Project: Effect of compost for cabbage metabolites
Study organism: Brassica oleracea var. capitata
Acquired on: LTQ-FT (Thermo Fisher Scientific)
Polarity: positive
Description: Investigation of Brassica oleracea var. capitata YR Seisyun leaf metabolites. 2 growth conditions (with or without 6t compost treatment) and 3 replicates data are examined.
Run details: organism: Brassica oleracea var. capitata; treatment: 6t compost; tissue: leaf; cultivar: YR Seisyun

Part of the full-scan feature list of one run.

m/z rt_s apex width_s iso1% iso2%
1121.732 2680 1.8e4 96 - -
376.022 2680 1.7e4 29 - -
378.049 2680 1.0e4 46 - -
1125.727 2680 9.6e3 31 - -
235.186 2680 8.8e3 19 - -
959.570 2682 2.1e4 60 - -
1495.758 2682 1.9e4 74 - -
954.646 2682 1.3e4 64 - -
595.472 2684 2.6e4 84 - -
613.458 2684 2.5e4 58 - -
777.542 2684 1.5e4 29 - -
223.544 2684 1.2e4 29 - -
249.206 2684 1.1e4 17 - -
617.380 2684 9.6e3 12 - -
702.213 2686 1.4e4 25 - -
188.021 2686 9.6e3 8 - -
726.391 2688 1.3e4 23 - -
1279.209 2688 1.2e4 48 - -
469.353 2690 3.9e4 38 - -
954.557 2690 3.4e4 62 64 -
189.019 2690 1.6e4 8 - -
117.590 2690 1.3e4 66 - -
477.292 2690 1.3e4 29 - -
306.742 2690 9.1e3 48 - -
937.534 2690 8.8e3 60 - -
1132.739 2692 3.6e4 327 76 -
658.416 2692 2.1e4 12 - -
613.494 2692 2.0e4 40 - -
709.471 2692 1.6e4 29 - -
621.270 2692 1.3e4 12 - -
697.480 2692 1.1e4 64 - -
266.232 2694 3.2e4 35 - -
308.000 2694 2.7e4 23 - -
623.379 2694 2.1e4 15 - -
189.017 2694 1.7e4 96 - -
614.461 2694 8.1e3 50 - -
304.646 2694 7.7e3 37 - -
956.622 2697 3.9e4 66 - -
938.593 2697 3.1e4 52 35 -
327.271 2697 2.5e4 13 - -
377.047 2697 1.3e4 50 - -
235.165 2697 1.1e4 62 - -
726.377 2697 1.0e4 15 - -
188.019 2699 2.7e4 25 - -
189.015 2699 1.5e4 45 - -
1140.576 2699 1.2e4 35 - -
188.016 2701 2.6e4 29 - -
975.542 2701 1.2e4 33 - -
1134.747 2703 1.4e4 29 - -
654.509 2705 1.7e4 50 - -
954.667 2705 7.8e3 48 - -
309.997 2707 2.5e4 38 - -
249.206 2707 1.5e4 19 - -
960.574 2707 1.1e4 27 - -
541.281 2709 2.9e4 46 - -
327.271 2709 1.7e4 10 - -
345.282 2709 1.2e4 27 - -
269.813 2709 1.2e4 19 - -
188.021 2709 1.1e4 17 - -
304.646 2709 7.6e3 25 - -
1102.619 2711 1.1e4 21 - -
480.157 2713 1.9e4 66 - -
188.019 2715 2.4e4 23 - -
775.520 2715 1.5e4 33 - -
376.021 2715 1.3e4 25 - -
379.045 2715 1.2e4 27 - -
716.596 2715 7.9e3 22 - -
308.000 2717 2.9e4 31 - -
253.086 2717 1.1e4 32 - -
610.306 2717 1.1e4 50 - -
1019.753 2717 1.0e4 12 - -
715.455 2717 8.5e3 56 - -
327.271 2719 2.3e4 12 - -
378.019 2719 1.2e4 12 - -
629.193 2719 1.1e4 35 - -
378.049 2719 7.8e3 36 - -
696.468 2720 1.3e4 18 - -
391.284 2720 1.1e4 12 - -
562.321 2720 8.1e3 33 - -
724.456 2720 7.8e3 30 - -
353.733 2720 7.6e3 25 - -
188.020 2722 2.7e4 16 - -
1316.744 2722 8.4e3 17 - -
665.494 2724 1.9e4 108 - -
778.538 2724 7.5e3 14 - -
266.232 2726 3.0e4 40 - -
249.206 2726 1.2e4 34 - -
1100.711 2726 1.1e4 25 - -
189.019 2726 1.1e4 14 - -
235.185 2726 8.0e3 10 - -
125.347 2726 7.9e3 12 - -
708.485 2728 8.8e3 38 - -
389.112 2728 8.2e3 29 - -
1123.535 2728 7.8e3 56 - -
541.281 2733 2.8e4 18 - -
308.000 2733 2.7e4 12 - -
309.997 2733 2.7e4 36 - -
235.174 2733 1.3e4 53 - -
707.481 2733 1.2e4 122 - -
609.238 2733 9.5e3 51 - -
725.439 2733 9.0e3 38 - -
198.185 2733 8.3e3 38 - -
833.518 2735 3.5e4 222 - -
539.631 2735 1.4e4 32 - -
738.507 2735 1.4e4 73 - -
1101.768 2735 8.4e3 24 - -
759.481 2735 8.3e3 22 - -
188.019 2737 2.7e4 20 - -
613.495 2737 1.0e4 12 - -
307.994 2737 7.5e3 40 - -
818.914 2739 1.6e4 42 - -
726.344 2739 1.4e4 40 - -
224.185 2739 1.0e4 12 - -
811.904 2741 7.9e3 10 - -
381.035 2743 4.7e4 49 - -
617.514 2743 1.7e4 42 - -
405.196 2743 1.1e4 48 - -
555.175 2745 2.0e4 31 - -
958.645 2745 1.5e4 52 - -
621.270 2745 1.4e4 28 - -
610.273 2745 1.1e4 18 - -
382.029 2747 3.3e4 24 - -
345.282 2747 1.7e4 30 - -
117.589 2747 1.4e4 36 - -
726.441 2747 1.2e4 26 - -
726.377 2747 1.1e4 20 - -
1019.748 2747 1.0e4 20 - -
812.419 2747 1.0e4 34 - -
955.563 2747 7.5e3 10 - -
726.390 2749 9.4e3 61 - -
897.626 2749 8.6e3 10 - -
758.560 2749 8.5e3 14 - -
235.186 2749 7.5e3 14 - -
1118.764 2751 1.1e4 65 - -
308.000 2753 2.7e4 26 - -
266.232 2753 2.5e4 10 - -
733.465 2753 1.6e4 18 - -
188.021 2753 8.4e3 12 - -
717.471 2753 7.5e3 10 - -
757.558 2755 3.4e4 82 - -
1124.722 2755 2.3e4 34 - -
716.534 2755 1.7e4 73 - -
1316.742 2755 1.3e4 45 - -
716.584 2755 1.1e4 27 - -
223.538 2755 9.9e3 10 - -
376.051 2755 7.6e3 61 - -
382.029 2757 3.1e4 14 - -
188.020 2757 2.5e4 14 - -
327.271 2757 2.3e4 38 - -
376.021 2757 1.7e4 14 - -
378.019 2757 1.1e4 18 - -
519.138 2757 8.4e3 8 - -
716.553 2759 9.7e3 29 - -
189.018 2761 1.7e4 35 - -
617.514 2761 1.6e4 19 - -
612.288 2761 9.4e3 25 - -
309.997 2763 2.7e4 18 - -
694.452 2763 1.7e4 37 - -
540.604 2763 9.0e3 28 - -
253.086 2765 1.3e4 8 - -
710.475 2765 1.2e4 50 - -
630.192 2765 1.1e4 35 - -
810.437 2767 1.3e4 44 87 -
663.452 2767 1.2e4 9 - -
377.046 2767 1.2e4 66 - -
269.811 2767 1.1e4 27 - -
1101.766 2767 1.0e4 29 - -
932.630 2767 7.5e3 15 - -
469.353 2768 3.6e4 205 - -
726.497 2768 9.5e3 67 - -
561.852 2768 8.8e3 15 - -
266.232 2770 2.5e4 23 - -
223.540 2770 1.2e4 57 - -
117.591 2770 1.1e4 50 - -
376.020 2770 8.0e3 21 - -
308.000 2772 2.8e4 8 - -
658.416 2772 2.1e4 15 - -
559.364 2772 8.2e3 40 - -
117.589 2774 1.5e4 49 - -
756.517 2774 1.1e4 117 - -
740.485 2774 7.7e3 11 - -
853.495 2776 9.4e3 19 71 -
378.048 2776 7.4e3 46 - -
188.019 2780 2.7e4 21 - -
327.271 2780 2.2e4 21 - -
888.533 2780 1.3e4 21 - -
1119.768 2780 8.0e3 27 - -
269.810 2782 1.2e4 12 - -
810.938 2782 1.1e4 75 - -
580.369 2784 1.3e4 44 - -
541.615 2786 1.4e4 31 - -
359.749 2786 1.0e4 11 - -
610.306 2786 9.3e3 52 - -
810.454 2786 7.7e3 19 - -
900.532 2788 1.7e4 23 - -
540.593 2788 1.6e4 13 - -
883.505 2788 1.4e4 19 - -
561.860 2788 1.0e4 81 - -
541.281 2789 3.5e4 66 - -
596.392 2789 2.2e4 65 - -
1084.690 2789 1.2e4 17 - -
482.324 2789 1.1e4 15 - -
540.622 2789 8.4e3 19 - -
117.589 2791 1.2e4 23 - -
738.507 2791 8.9e3 58 - -
696.444 2791 8.2e3 10 - -
519.139 2791 8.0e3 19 - -
235.186 2793 1.2e4 57 - -
1065.639 2793 1.1e4 10 - -
1125.725 2793 1.1e4 29 - -
189.018 2795 1.9e4 62 - -
758.560 2795 9.1e3 25 - -
397.383 2797 1.4e4 23 - -
818.914 2797 1.3e4 52 - -
125.347 2797 9.2e3 27 - -
1123.535 2797 8.5e3 23 - -
579.366 2799 3.7e4 85 - -
327.271 2799 2.5e4 19 - -
493.117 2799 2.4e4 44 - -
380.038 2799 2.1e4 11 - -
189.015 2799 1.5e4 62 - -
235.165 2799 1.3e4 59 - -
253.086 2799 1.3e4 29 - -
708.430 2799 8.6e3 33 - -
726.391 2799 8.1e3 8 - -
382.029 2801 3.2e4 23 - -
740.523 2801 1.9e4 109 58 -
359.753 2801 1.5e4 23 - -
725.475 2801 1.1e4 40 - -
1140.574 2801 9.3e3 44 - -
824.545 2801 9.0e3 38 - -
353.733 2801 8.0e3 31 - -
733.464 2803 1.2e4 35 - -
1139.730 2803 9.6e3 19 - -
377.049 2803 7.6e3 21 - -
308.000 2805 3.4e4 21 - -
726.377 2805 1.7e4 15 - -
463.131 2805 1.6e4 35 - -
405.196 2805 1.1e4 71 - -
1104.705 2805 1.1e4 111 - -
540.957 2805 8.4e3 31 - -
381.035 2807 4.3e4 42 - -
551.853 2807 2.3e4 10 - -
717.470 2807 1.0e4 19 - -
724.456 2809 1.3e4 73 - -
269.811 2809 1.1e4 27 - -
308.000 2811 2.5e4 25 - -
338.342 2811 1.8e4 50 - -
539.617 2811 1.3e4 12 - -
726.345 2813 1.5e4 19 - -
117.589 2813 1.4e4 75 - -
1139.572 2813 1.3e4 108 - -
608.266 2813 1.1e4 59 - -
696.467 2813 9.7e3 21 - -
897.629 2813 8.9e3 17 - -
198.185 2813 8.4e3 10 - -
266.232 2814 2.3e4 38 - -
188.019 2816 2.6e4 50 - -
1316.742 2816 1.6e4 27 - -
376.021 2816 1.5e4 15 - -
284.295 2816 1.0e4 23 - -
609.237 2816 8.8e3 46 - -
345.282 2818 1.7e4 48 - -
726.442 2818 1.2e4 17 - -
541.615 2818 1.1e4 14 - -
1123.716 2820 3.5e4 113 - -
707.481 2820 8.6e3 109 - -
304.646 2822 1.0e4 44 - -
382.029 2824 3.0e4 27 - -
380.039 2824 1.8e4 23 - -
610.296 2824 1.1e4 21 - -
1139.694 2824 8.6e3 25 80 -
1125.727 2826 1.3e4 15 - -
327.271 2828 3.2e4 25 - -
235.186 2830 1.1e4 14 - -
1020.754 2830 8.7e3 60 - -
562.320 2832 7.8e3 106 - -
810.453 2832 7.7e3 36 - -
556.173 2834 2.5e4 46 - -
630.191 2834 1.2e4 29 - -
266.232 2836 2.7e4 38 - -
378.018 2836 1.8e4 19 - -
810.436 2836 1.3e4 67 - -
308.000 2838 3.9e4 10 - -
377.032 2838 1.8e4 136 - -
223.539 2838 1.2e4 48 - -
188.018 2840 2.6e4 21 - -
269.809 2840 1.3e4 32 - -
596.475 2840 9.4e3 29 - -
327.271 2842 2.3e4 15 - -
380.039 2842 2.2e4 25 - -
811.375 2842 1.8e4 17 - -
671.465 2842 1.6e4 17 - -
707.450 2842 1.1e4 19 - -
810.956 2842 7.8e3 31 - -
311.994 2845 1.1e4 67 - -
1121.730 2845 1.0e4 17 - -
304.636 2845 9.6e3 75 - -
487.297 2845 8.0e3 17 - -
609.270 2847 3.4e4 86 - -
379.029 2847 1.5e4 36 - -
269.815 2847 1.1e4 24 - -
359.746 2847 1.1e4 38 - -
304.646 2847 9.7e3 32 - -
643.587 2847 9.3e3 15 - -
663.452 2847 9.0e3 13 - -
309.997 2849 2.9e4 78 - -
1095.572 2849 1.1e4 15 - -
699.460 2849 1.1e4 32 - -
189.020 2849 1.1e4 22 - -
189.018 2851 1.7e4 59 - -
1102.779 2851 7.7e3 13 - -
308.000 2853 3.4e4 17 - -
694.452 2853 1.1e4 39 - -
1124.537 2853 8.5e3 36 - -
382.029 2855 3.0e4 24 - -
1495.767 2855 1.9e4 195 - -
1125.760 2855 9.8e3 48 - -
1101.765 2856 1.0e4 59 - -
304.645 2856 8.7e3 27 - -
1123.716 2858 4.0e4 17 - -
524.371 2858 1.8e4 22 - -
117.589 2858 1.5e4 39 - -
497.111 2858 1.0e4 50 - -
1020.754 2858 9.6e3 17 - -
729.446 2858 7.6e3 15 - -
725.495 2860 3.5e4 336 - -
345.281 2860 1.5e4 25 - -
715.452 2860 9.5e3 31 - -
1120.641 2860 9.1e3 16 - -
628.170 2860 7.7e3 35 - -
308.000 2862 3.3e4 22 - -
811.401 2862 2.0e4 27 - -
776.233 2862 8.7e3 9 - -
235.165 2864 2.0e4 35 - -
235.185 2864 7.8e3 20 - -
381.035 2866 4.0e4 20 - -
310.310 2866 2.7e4 11 - -
634.452 2866 1.2e4 15 - -
897.626 2866 1.1e4 37 - -
188.019 2869 2.6e4 43 - -
697.480 2869 1.2e4 20 - -
725.475 2869 1.2e4 70 - -
359.750 2869 1.2e4 29 - -
541.281 2871 3.0e4 126 - -
698.448 2871 2.9e4 20 54 -
850.544 2871 1.7e4 11 - -
540.927 2871 8.2e3 18 - -
223.534 2873 1.2e4 26 - -
405.196 2873 1.0e4 27 - -
309.997 2875 2.1e4 9 - -
376.021 2875 1.8e4 31 - -
378.018 2875 1.2e4 25 - -
310.310 2877 3.5e4 13 - -
327.271 2877 2.7e4 27 - -
117.590 2877 1.4e4 31 - -
724.455 2877 1.1e4 45 - -
1066.640 2877 1.1e4 20 - -
495.114 2878 3.6e4 76 - -
189.015 2878 1.7e4 29 - -
117.589 2878 1.6e4 26 - -
740.522 2878 1.5e4 13 - -
1139.570 2878 1.4e4 55 74 -
539.620 2878 1.2e4 16 - -
590.426 2878 1.0e4 13 - -
353.268 2880 2.7e4 9 - -
1139.695 2880 1.1e4 9 58 -
304.645 2880 7.3e3 46 - -
693.421 2882 3.7e4 13 - -
1125.726 2882 1.4e4 48 - -
1119.766 2882 1.0e4 22 - -
710.447 2884 2.9e4 18 - -
1123.716 2886 4.4e4 24 - -
309.997 2886 2.6e4 13 - -
379.047 2887 1.0e4 26 - -
726.498 2887 9.9e3 67 - -
382.029 2889 3.5e4 24 - -
653.381 2889 1.4e4 68 - -
703.212 2889 1.3e4 15 - -
562.328 2889 1.1e4 96 - -
519.139 2889 7.6e3 24 - -
125.347 2889 7.5e3 11 - -
308.000 2891 3.3e4 24 - -
188.019 2891 2.7e4 22 - -
359.752 2891 1.2e4 20 - -
1118.650 2893 1.6e4 71 - -
117.589 2893 1.4e4 60 - -
671.464 2893 1.3e4 32 - -
1101.633 2893 1.1e4 48 - -
309.997 2895 2.3e4 9 - -
709.470 2895 8.1e3 13 - -
726.299 2895 7.8e3 13 - -
715.510 2897 3.1e4 50 - -
327.271 2897 2.7e4 13 - -
686.448 2897 2.2e4 24 - -
376.021 2897 1.8e4 26 - -
345.282 2897 1.5e4 48 - -
1139.696 2897 9.9e3 32 - -
609.238 2897 9.3e3 65 - -
611.169 2897 7.8e3 13 - -
